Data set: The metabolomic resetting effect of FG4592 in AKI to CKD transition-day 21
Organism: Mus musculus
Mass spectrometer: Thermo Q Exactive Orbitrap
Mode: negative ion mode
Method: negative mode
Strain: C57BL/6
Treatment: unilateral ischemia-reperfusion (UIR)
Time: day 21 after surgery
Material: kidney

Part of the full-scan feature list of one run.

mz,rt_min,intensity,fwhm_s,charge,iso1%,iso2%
426.146,11.77,1.6e5,4,-,-,-
177.902,11.77,9.2e4,72,-,-,-
449.151,11.77,5.6e4,3,-,-,-
303.084,11.77,3.4e4,3,-,-,-
152.045,11.77,3.2e4,21,-,-,-
97.930,11.77,3.0e4,3,-,-,-
148.039,11.77,2.8e4,49,-,-,-
118.049,11.78,3.9e5,61,1,4,-
418.178,11.78,2.8e4,4,-,-,-
213.025,11.79,2.8e4,34,-,-,-
152.034,11.80,3.7e5,5,1,7,-
283.068,11.80,5.9e4,3,-,-,-
278.982,11.80,2.8e4,13,-,-,-
188.056,11.80,2.7e4,9,-,-,-
125.899,11.81,5.7e4,5,-,-,-
530.302,11.81,3.0e4,10,-,-,-
184.915,11.81,2.9e4,7,-,-,-
253.181,11.81,2.7e4,5,-,-,-
251.165,11.82,5.0e4,16,-,-,-
170.081,11.82,4.3e4,28,-,-,-
547.060,11.82,3.1e4,3,-,-,-
137.023,11.83,3.0e5,17,-,-,-
515.122,11.83,5.6e4,3,-,-,-
149.988,11.83,4.3e4,13,-,-,-
335.087,11.83,4.0e4,2,-,-,-
360.109,11.84,1.9e5,3,1,23,-
297.113,11.84,1.3e5,3,-,-,-
333.090,11.84,9.2e4,3,-,-,-
294.179,11.84,3.8e4,10,-,-,-
153.066,11.84,3.1e4,38,-,-,-
132.899,11.85,3.6e5,31,-,-,-
389.198,11.85,5.7e4,3,-,-,-
180.841,11.85,3.1e4,20,-,-,-
176.046,11.85,2.9e4,6,-,-,-
136.998,11.86,5.3e5,4,-,-,-
158.081,11.86,4.8e5,449,-,-,-
87.007,11.86,3.7e5,90,-,-,-
142.923,11.86,2.7e5,12,-,-,-
171.019,11.86,7.6e4,59,-,-,-
161.035,11.86,6.8e4,15,-,-,-
185.092,11.86,4.8e4,33,-,-,-
183.076,11.86,3.9e4,28,-,-,-
143.053,11.86,3.8e4,11,-,-,-
194.082,11.86,3.2e4,61,-,-,-
154.025,11.86,3.0e4,14,-,-,-
124.039,11.87,3.5e5,29,-,-,-
598.248,11.87,1.9e5,3,2,53,-
162.019,11.87,1.3e5,370,-,-,-
129.974,11.87,6.6e4,28,-,-,-
542.337,11.87,5.5e4,39,-,-,-
227.165,11.87,4.0e4,19,-,-,-
194.901,11.87,3.6e4,4,-,-,-
180.972,11.87,3.0e4,21,-,-,-
187.060,11.87,2.8e4,5,-,-,-
116.933,11.87,2.8e4,9,-,-,-
146.965,11.88,4.8e5,62,-,-,-
316.890,11.88,7.8e4,56,-,-,-
325.202,11.88,2.7e4,5,-,-,-
152.001,11.89,3.3e4,3,-,-,-
394.263,11.89,3.1e4,17,-,-,-
269.088,11.89,2.6e4,16,-,-,-
102.955,11.90,4.8e4,37,-,-,-
256.192,11.91,7.4e4,4,-,-,-
174.055,11.91,4.1e4,10,-,-,-
114.055,11.92,4.5e5,17,-,-,-
435.167,11.92,8.3e4,3,-,-,-
313.239,11.92,4.3e4,12,-,-,-
198.076,11.92,3.7e4,15,-,-,-
383.228,11.92,3.3e4,3,-,-,-
166.993,11.92,3.2e4,11,-,-,-
136.998,11.92,5.4e5,4,-,-,-
132.899,11.92,4.3e5,13,-,-,-
137.890,11.92,3.0e5,35,-,-,-
125.899,11.92,6.7e4,9,-,-,-
524.094,11.92,3.2e4,5,-,-,-
102.018,11.94,1.0e5,538,-,-,-
267.128,11.94,5.6e4,5,-,-,-
255.197,11.94,4.7e4,9,-,-,-
449.276,11.94,3.2e4,3,-,-,-
412.967,11.95,3.9e4,3,-,-,-
143.927,11.95,3.4e4,4,-,-,-
181.025,11.95,3.1e4,8,-,-,-
412.246,11.95,2.9e4,4,-,-,-
150.049,11.95,2.9e4,5,-,-,-
113.987,11.95,2.8e4,9,-,-,-
126.055,11.95,2.7e4,7,-,-,-
118.898,11.96,2.3e5,78,-,-,-
138.029,11.96,4.3e4,40,-,-,-
249.150,11.96,3.4e4,12,-,-,-
96.959,11.96,2.8e4,5,-,-,-
341.074,11.96,2.7e4,5,-,-,-
116.034,11.97,2.6e5,140,-,-,-
126.030,11.97,1.7e5,522,-,-,-
411.243,11.97,1.4e5,5,-,-,-
181.061,11.97,3.6e4,8,-,-,-
142.923,11.98,3.0e5,6,-,-,-
149.988,11.98,4.5e4,5,-,-,-
239.165,11.98,4.1e4,6,-,-,-
418.178,11.98,3.6e4,2,-,-,-
228.990,11.98,3.1e4,11,-,-,-
